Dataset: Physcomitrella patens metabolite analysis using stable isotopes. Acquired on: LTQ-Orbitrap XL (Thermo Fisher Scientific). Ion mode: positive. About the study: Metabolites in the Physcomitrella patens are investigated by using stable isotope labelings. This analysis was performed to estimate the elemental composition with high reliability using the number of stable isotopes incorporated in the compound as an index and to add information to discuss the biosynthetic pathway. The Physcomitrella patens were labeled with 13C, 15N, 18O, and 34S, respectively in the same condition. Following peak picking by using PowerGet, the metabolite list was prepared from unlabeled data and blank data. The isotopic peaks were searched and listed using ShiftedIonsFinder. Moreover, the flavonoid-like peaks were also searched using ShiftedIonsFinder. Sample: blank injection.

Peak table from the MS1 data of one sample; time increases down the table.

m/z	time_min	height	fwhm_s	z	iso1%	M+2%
456.368	44.92	5.4e3	43	-	-	-
446.119	44.92	5.4e3	110	-	-	-
197.154	44.92	5.1e3	27	-	-	-
341.269	44.92	4.9e3	40	-	-	-
404.301	44.92	4.9e3	40	-	-	-
267.232	44.92	4.7e3	27	-	-	-
690.443	44.92	4.6e3	16	-	-	-
542.333	44.92	4.3e3	40	-	-	-
237.149	44.92	4.0e3	53	-	-	-
167.107	44.92	3.9e3	21	-	-	-
382.244	44.92	3.7e3	35	-	-	-
614.426	44.92	3.5e3	13	-	-	-
540.338	44.97	5.6e3	254	-	-	-
678.406	44.97	5.2e3	284	-	-	-
606.421	44.97	4.1e3	78	-	-	-
188.628	44.97	3.6e3	75	-	-	-
400.342	45.01	5.5e3	56	-	-	-
344.280	45.01	5.0e3	22	-	-	-
708.417	45.01	4.5e3	64	-	-	-
556.348	45.01	4.3e3	59	-	-	-
664.427	45.01	3.9e3	16	-	-	-
342.264	45.01	3.9e3	24	-	-	-
440.358	45.06	8.1e3	24	-	-	-
418.316	45.06	4.7e3	59	-	-	-
632.437	45.06	4.6e3	54	-	-	-
730.245	45.06	4.3e3	27	-	-	-
462.343	45.06	4.2e3	38	-	-	-
657.226	45.06	3.8e3	27	-	-	-
388.306	45.15	6.4e3	182	-	-	-
777.233	45.15	4.9e3	40	-	-	-
355.248	45.15	4.6e3	35	-	-	-
399.238	45.15	4.6e3	51	-	-	-
280.129	45.15	4.3e3	24	-	-	-
224.989	45.15	4.2e3	64	-	-	-
516.281	45.15	4.0e3	81	-	-	-
734.432	45.15	3.6e3	19	-	-	-
325.237	45.15	3.6e3	27	-	-	-
416.337	45.19	9.5e3	46	-	-	-
490.374	45.19	5.4e3	198	-	-	-
328.212	45.19	4.5e3	46	-	-	-
622.416	45.19	3.9e3	38	-	-	-
303.232	45.28	1.4e4	13	-	-	-
300.290	45.28	6.0e3	43	-	-	-
329.269	45.28	5.8e3	48	-	-	-
568.333	45.28	5.1e3	107	-	-	-
311.258	45.28	4.9e3	59	-	-	-
674.484	45.28	3.3e3	16	-	-	-
476.300	45.33	7.5e3	123	-	-	-
594.385	45.33	6.2e3	73	-	-	-
369.264	45.33	5.7e3	94	-	-	-
186.956	45.37	6.3e3	21	-	-	-
690.443	45.37	5.6e3	46	-	-	-
415.233	45.37	4.9e3	16	-	-	-
658.416	45.37	4.6e3	80	-	-	-
342.254	45.37	4.1e3	19	-	-	-
722.432	45.37	4.0e3	24	-	-	-
197.154	45.37	4.0e3	35	-	-	-
688.463	45.37	3.5e3	40	-	-	-
188.629	45.37	3.4e3	21	-	-	-
664.463	45.41	9.5e3	16	-	-	-
369.227	45.41	8.4e3	317	-	-	-
139.988	45.41	5.9e3	451	-	-	-
167.055	45.41	4.4e3	64	-	-	-
237.149	45.41	4.2e3	70	-	-	-
542.333	45.41	3.9e3	35	-	-	-
694.401	45.41	3.6e3	27	-	-	-
604.333	45.46	5.3e3	83	-	-	-
282.279	45.46	4.7e3	38	-	-	-
188.623	45.46	4.0e3	51	-	-	-
239.128	45.46	3.9e3	46	-	-	-
188.636	45.46	3.8e3	21	-	-	-
658.453	45.46	3.7e3	16	-	-	-
188.621	45.46	3.5e3	27	-	-	-
398.327	45.50	1.7e4	19	-	-	-
368.256	45.50	5.4e3	21	-	-	-
359.206	45.50	4.8e3	67	-	-	-
269.138	45.50	4.3e3	16	-	-	-
239.201	45.50	4.3e3	142	-	-	-
638.375	45.50	4.2e3	38	-	-	-
188.624	45.50	4.0e3	32	-	-	-
188.638	45.50	3.5e3	16	-	-	-
328.285	45.55	1.5e4	24	-	-	-
201.976	45.55	5.8e3	174	-	-	-
319.224	45.55	5.6e3	13	-	-	-
430.353	45.55	4.9e3	54	-	-	-
662.375	45.55	4.2e3	43	-	-	-
620.437	45.59	1.2e4	16	-	-	-
279.232	45.59	1.1e4	110	-	-	-
296.258	45.68	1.0e4	27	-	-	-
253.216	45.68	7.1e3	51	-	-	-
342.254	45.68	4.2e3	19	-	-	-
187.126	45.68	4.0e3	11	-	-	-
456.296	45.68	3.9e3	19	-	-	-
301.216	45.77	7.3e3	13	-	-	-
329.232	45.77	3.4e3	16	-	-	-
204.138	45.86	8.5e3	13	-	-	-
179.107	45.86	4.1e3	83	-	-	-
385.258	45.86	4.0e3	35	-	-	-
662.447	45.86	3.8e3	19	-	-	-
427.305	45.86	3.4e3	22	-	-	-
198.405	45.91	6.3e3	24	-	-	-
382.244	45.91	3.9e3	32	-	-	-
353.269	45.91	3.6e3	38	-	-	-
430.353	45.91	3.6e3	22	-	-	-
371.279	45.95	3.8e3	13	-	-	-
472.327	46.00	1.2e4	414	-	-	-
578.390	46.00	8.3e3	48	-	-	-
508.348	46.00	5.9e3	216	-	-	-
614.390	46.00	5.4e3	46	-	-	-
403.233	46.00	5.2e3	67	-	-	-
290.196	46.00	5.0e3	102	-	-	-
616.442	46.00	4.6e3	43	-	-	-
464.322	46.00	4.3e3	40	-	-	-
417.248	46.00	4.3e3	40	-	-	-
673.481	46.00	4.1e3	46	-	-	-
400.233	46.00	4.1e3	116	-	-	-
236.164	46.00	4.0e3	27	-	-	-
188.617	46.00	3.8e3	59	-	-	-
604.442	46.00	3.7e3	19	-	-	-
443.264	46.00	3.6e3	35	-	-	-
600.374	46.04	5.0e3	129	-	-	-
596.364	46.04	4.3e3	32	-	-	-
530.296	46.04	4.3e3	156	-	-	-
491.305	46.04	4.3e3	27	-	-	-
357.246	46.04	4.2e3	46	-	-	-
748.448	46.04	4.1e3	13	-	-	-
299.222	46.04	3.9e3	62	-	-	-
427.269	46.04	3.7e3	30	-	-	-
446.348	46.09	6.7e3	321	-	-	-
442.316	46.09	6.6e3	306	-	-	-
385.222	46.09	5.9e3	164	-	-	-
704.458	46.09	5.3e3	161	-	-	-
674.411	46.09	5.0e3	105	-	-	-
300.253	46.09	4.5e3	75	-	-	-
544.312	46.09	4.4e3	48	-	-	-
723.517	46.09	3.7e3	48	-	-	-
672.432	46.09	3.5e3	22	-	-	-
400.415	46.13	1.0e4	16	-	-	-
420.296	46.13	4.8e3	22	-	-	-
644.400	46.13	4.0e3	32	-	-	-
648.432	46.18	4.4e3	89	-	-	-
582.349	46.18	4.3e3	32	-	-	-
568.333	46.18	4.2e3	38	-	-	-
630.458	46.18	4.2e3	24	-	-	-
273.169	46.22	4.9e3	30	-	-	-
387.311	46.22	4.0e3	30	-	-	-
428.264	46.22	4.0e3	110	-	-	-
505.320	46.22	3.8e3	11	-	-	-
516.390	46.26	1.4e4	16	-	-	-
400.342	46.26	1.2e4	46	-	-	-
594.385	46.26	6.2e3	46	-	-	-
674.484	46.26	5.9e3	35	-	-	-
690.406	46.26	5.3e3	27	-	-	-
442.280	46.26	5.1e3	16	-	-	-
265.216	46.26	4.4e3	27	-	-	-
316.248	46.26	4.4e3	30	-	-	-
484.363	46.26	4.0e3	27	-	-	-
188.633	46.26	3.7e3	38	-	-	-
188.624	46.26	3.6e3	59	-	-	-
666.406	46.26	3.6e3	59	-	-	-
648.359	46.26	3.5e3	35	-	-	-
327.217	46.31	4.9e3	72	-	-	-
704.422	46.31	4.8e3	67	-	-	-
676.390	46.31	4.8e3	148	-	-	-
257.211	46.31	3.9e3	35	-	-	-
372.311	46.35	9.7e3	48	-	-	-
852.559	46.35	5.2e3	73	-	-	-
290.160	46.35	4.4e3	27	-	-	-
512.395	46.35	4.2e3	27	-	-	-
255.232	46.40	1.4e4	35	-	-	-
427.305	46.40	1.2e4	13	-	-	-
327.253	46.40	4.0e3	38	-	-	-
224.989	46.40	3.6e3	24	-	-	-
458.348	46.44	1.4e4	38	-	-	-
353.232	46.44	6.7e3	86	-	-	-
327.180	46.44	4.7e3	65	-	-	-
315.180	46.44	4.5e3	32	-	-	-
188.619	46.44	4.0e3	40	-	-	-
267.232	46.44	3.9e3	51	-	-	-
188.617	46.44	3.5e3	46	-	-	-
445.280	46.44	3.3e3	35	-	-	-
636.359	46.49	5.7e3	161	-	-	-
282.279	46.49	5.5e3	22	-	-	-
411.311	46.49	5.5e3	51	-	-	-
460.363	46.49	5.3e3	289	-	-	-
470.312	46.49	4.2e3	40	-	-	-
694.401	46.49	3.9e3	38	-	-	-
600.447	46.49	3.4e3	22	-	-	-
249.185	46.53	1.7e4	13	-	-	-
383.279	46.53	1.2e4	16	-	-	-
414.321	46.53	1.1e4	22	-	-	-
662.375	46.53	4.3e3	70	-	-	-
399.238	46.53	4.0e3	40	-	-	-
328.212	46.58	4.6e3	32	-	-	-
450.234	46.58	4.2e3	40	-	-	-
427.269	46.58	3.8e3	19	-	-	-
720.417	46.58	3.8e3	22	-	-	-
630.457	46.58	3.6e3	22	-	-	-
301.216	46.62	1.1e4	13	-	-	-
514.410	46.62	4.6e3	54	-	-	-
464.322	46.62	4.3e3	38	-	-	-
227.128	46.67	1.3e4	35	-	-	-
339.253	46.67	5.4e3	24	-	-	-
404.301	46.67	5.2e3	73	-	-	-
476.358	46.67	5.2e3	11	-	-	-
359.206	46.67	4.4e3	51	-	-	-
297.206	46.67	3.9e3	27	-	-	-
197.154	46.67	3.3e3	19	-	-	-
470.348	46.71	7.2e3	582	-	-	-
678.442	46.71	5.1e3	19	-	-	-
512.307	46.71	4.9e3	46	-	-	-
419.316	46.71	4.8e3	65	-	-	-
688.427	46.71	4.7e3	142	-	-	-
584.416	46.71	4.1e3	32	-	-	-
552.302	46.71	3.8e3	16	-	-	-
277.180	46.76	1.4e4	13	-	-	-
198.408	46.76	8.0e3	59	-	-	-
646.380	46.76	6.6e3	685	-	-	-
257.138	46.76	5.5e3	59	-	-	-
273.169	46.76	5.4e3	54	-	-	-
201.976	46.76	4.9e3	110	-	-	-
650.411	46.76	4.9e3	78	-	-	-
588.447	46.76	4.8e3	29	-	-	-
578.062	46.76	4.6e3	21	-	-	-
316.175	46.76	4.5e3	21	-	-	-
644.401	46.76	4.3e3	89	-	-	-
442.280	46.76	4.1e3	38	-	-	-
188.628	46.76	4.1e3	35	-	-	-
188.630	46.76	3.9e3	89	-	-	-
734.432	46.76	3.7e3	27	-	-	-
399.250	46.80	8.4e3	13	-	-	-
241.216	46.80	4.9e3	72	-	-	-
449.294	46.80	3.3e3	24	-	-	-
666.434	46.85	7.3e3	16	-	-	-
386.327	46.85	5.2e3	62	-	-	-
110.020	46.85	5.0e3	38	-	-	-
163.133	46.85	4.8e3	86	-	-	-
195.138	46.85	4.6e3	62	-	-	-
224.988	46.85	4.5e3	16	-	-	-
293.175	46.89	1.1e4	11	-	-	-
718.474	46.89	4.2e3	27	-	-	-
357.191	46.89	4.0e3	19	-	-	-
337.274	46.89	3.8e3	27	-	-	-
303.232	46.94	1.0e4	13	-	-	-
648.432	46.94	5.0e3	35	-	-	-
376.269	46.94	4.7e3	54	-	-	-
604.442	46.94	4.1e3	24	-	-	-
600.447	46.94	3.8e3	16	-	-	-
655.551	46.98	5.6e3	54	-	-	-
658.416	46.98	5.0e3	136	-	-	-
282.279	46.98	4.9e3	16	-	-	-
544.312	46.98	4.9e3	40	-	-	-
490.374	46.98	4.6e3	24	-	-	-
608.328	46.98	3.6e3	13	-	-	-
341.094	47.03	8.3e3	11	-	-	-
198.408	47.03	6.4e3	19	-	-	-
445.175	47.03	5.6e3	188	-	-	-
448.327	47.03	5.2e3	43	-	-	-
470.311	47.03	4.5e3	24	-	-	-
417.248	47.03	3.8e3	21	-	-	-
188.636	47.03	3.5e3	32	-	-	-
200.972	47.03	3.4e3	37	-	-	-
528.317	47.07	3.9e3	21	-	-	-
272.258	47.12	1.5e4	16	-	-	-
324.202	47.12	6.6e3	499	-	-	-
402.212	47.12	3.4e3	40	-	-	-
630.385	47.16	6.4e3	400	-	-	-
650.411	47.16	4.2e3	13	-	-	-
188.636	47.16	3.8e3	80	-	-	-
304.212	47.16	3.8e3	16	-	-	-
197.117	47.20	5.8e3	122	-	-	-
346.186	47.20	4.3e3	24	-	-	-
443.264	47.20	4.2e3	37	-	-	-
516.280	47.20	4.1e3	16	-	-	-
498.400	47.20	3.8e3	13	-	-	-
411.311	47.20	3.7e3	24	-	-	-
420.296	47.20	3.6e3	37	-	-	-
188.620	47.20	3.4e3	16	-	-	-
298.082	47.25	1.1e4	13	-	-	-
167.055	47.25	7.7e3	11	-	-	-
299.079	47.25	5.7e3	11	-	-	-
355.322	47.25	5.3e3	43	-	-	-
387.311	47.25	5.0e3	30	-	-	-
653.536	47.25	4.5e3	29	-	-	-
299.185	47.25	4.1e3	19	-	-	-
300.181	47.25	3.7e3	16	-	-	-
188.625	47.25	3.7e3	113	-	-	-
622.416	47.25	3.6e3	30	-	-	-
188.626	47.25	3.6e3	24	-	-	-
337.165	47.29	9.2e3	13	-	-	-
267.159	47.29	4.7e3	72	-	-	-
582.349	47.29	4.3e3	51	-	-	-
652.391	47.29	4.1e3	21	-	-	-
680.385	47.29	3.7e3	46	-	-	-
198.409	47.38	6.9e3	54	-	-	-
648.359	47.38	5.6e3	16	-	-	-
372.347	47.43	9.2e3	8	-	-	-
427.269	47.43	4.9e3	29	-	-	-
568.192	47.43	4.8e3	142	-	-	-
403.233	47.43	3.7e3	32	-	-	-
446.119	47.43	3.4e3	54	-	-	-
309.279	47.52	8.7e3	27	-	-	-
414.249	47.52	4.1e3	38	-	-	-
722.432	47.52	3.7e3	21	-	-	-
316.248	47.52	3.6e3	21	-	-	-
259.190	47.56	1.3e4	14	-	-	-
325.274	47.56	5.2e3	38	-	-	-
309.206	47.56	4.4e3	19	-	-	-
624.359	47.56	4.4e3	51	-	-	-
667.607	47.56	3.9e3	27	-	-	-
368.425	47.61	9.8e3	30	-	-	-
361.222	47.61	5.8e3	11	-	-	-
716.458	47.61	4.8e3	56	-	-	-
269.248	47.61	4.3e3	16	-	-	-
360.274	47.61	4.3e3	19	-	-	-
542.333	47.61	3.6e3	67	-	-	-
418.316	47.65	5.0e3	94	-	-	-
227.201	47.65	4.3e3	16	-	-	-
224.988	47.65	4.3e3	43	-	-	-
332.243	47.65	4.2e3	51	-	-	-
346.259	47.65	3.7e3	27	-	-	-
448.327	47.65	3.6e3	24	-	-	-
510.327	47.65	3.5e3	27	-	-	-
257.138	47.70	4.8e3	35	-	-	-
704.458	47.70	4.5e3	48	-	-	-
327.217	47.70	4.5e3	53	-	-	-
706.401	47.70	3.8e3	24	-	-	-
578.390	47.74	8.1e3	125	-	-	-
412.342	47.74	6.8e3	29	-	-	-
267.232	47.74	6.7e3	40	-	-	-
614.390	47.74	6.1e3	115	-	-	-
672.432	47.74	5.9e3	48	-	-	-
360.311	47.74	5.4e3	56	-	-	-
458.384	47.74	5.3e3	19	-	-	-
678.369	47.74	5.1e3	27	-	-	-
766.531	47.74	5.1e3	16	-	-	-
539.146	47.74	5.0e3	89	-	-	-
432.332	47.74	5.0e3	118	-	-	-
540.338	47.74	5.0e3	37	-	-	-
690.479	47.74	4.9e3	22	-	-	-
382.244	47.74	4.8e3	38	-	-	-
564.302	47.74	4.8e3	316	-	-	-
449.294	47.74	4.6e3	16	-	-	-
477.289	47.74	4.5e3	21	-	-	-
516.280	47.74	4.4e3	24	-	-	-
188.640	47.74	3.7e3	51	-	-	-
634.453	47.74	3.4e3	30	-	-	-
405.322	47.79	6.6e3	315	-	-	-
632.364	47.79	6.5e3	112	-	-	-
852.559	47.79	4.9e3	94	-	-	-
366.212	47.79	4.0e3	19	-	-	-
426.358	47.83	4.6e3	48	-	-	-
367.284	47.88	7.1e3	27	-	-	-
411.311	47.88	4.7e3	19	-	-	-
188.637	47.88	3.9e3	53	-	-	-
672.468	47.92	4.7e3	160	-	-	-
596.364	47.96	5.2e3	96	-	-	-
702.479	47.96	5.0e3	19	-	-	-
674.448	47.96	5.0e3	145	-	-	-
642.576	47.96	4.9e3	19	-	-	-
250.209	47.96	4.5e3	113	-	-	-
273.169	47.96	4.4e3	29	-	-	-
544.312	47.96	4.3e3	37	-	-	-
432.223	47.96	4.0e3	24	-	-	-
428.265	47.96	3.9e3	29	-	-	-
722.505	48.01	8.4e3	19	-	-	-
313.274	48.01	8.0e3	21	-	-	-
664.427	48.01	6.6e3	45	-	-	-
398.327	48.01	6.3e3	77	-	-	-
358.295	48.01	6.0e3	104	-	-	-
330.264	48.01	5.7e3	42	-	-	-
652.390	48.01	5.6e3	21	-	-	-
490.374	48.01	5.4e3	54	-	-	-
600.374	48.01	5.0e3	94	-	-	-
606.421	48.01	4.6e3	37	-	-	-
718.474	48.01	4.6e3	45	-	-	-
748.448	48.01	4.4e3	19	-	-	-
730.474	48.01	4.4e3	34	-	-	-
343.212	48.01	4.2e3	11	-	-	-
618.458	48.01	4.2e3	24	-	-	-
484.327	48.01	4.2e3	80	-	-	-
557.172	48.05	6.5e3	171	-	-	-
174.957	48.05	6.0e3	186	-	-	-
330.191	48.05	5.4e3	45	-	-	-
594.385	48.05	5.3e3	83	-	-	-
488.395	48.05	5.3e3	19	-	-	-
642.421	48.05	5.1e3	24	-	-	-
195.138	48.05	5.1e3	91	-	-	-
568.192	48.05	5.0e3	58	-	-	-
188.640	48.05	4.6e3	27	-	-	-
539.146	48.05	4.5e3	21	-	-	-
188.620	48.05	4.4e3	96	-	-	-
638.375	48.05	4.3e3	88	-	-	-
427.269	48.05	4.3e3	48	-	-	-
188.625	48.05	4.3e3	144	-	-	-
269.138	48.05	4.0e3	26	-	-	-
328.275	48.10	1.5e4	518	-	-	-
197.081	48.10	6.6e3	77	-	-	-
610.344	48.10	5.7e3	21	-	-	-
213.112	48.10	5.6e3	11	-	-	-
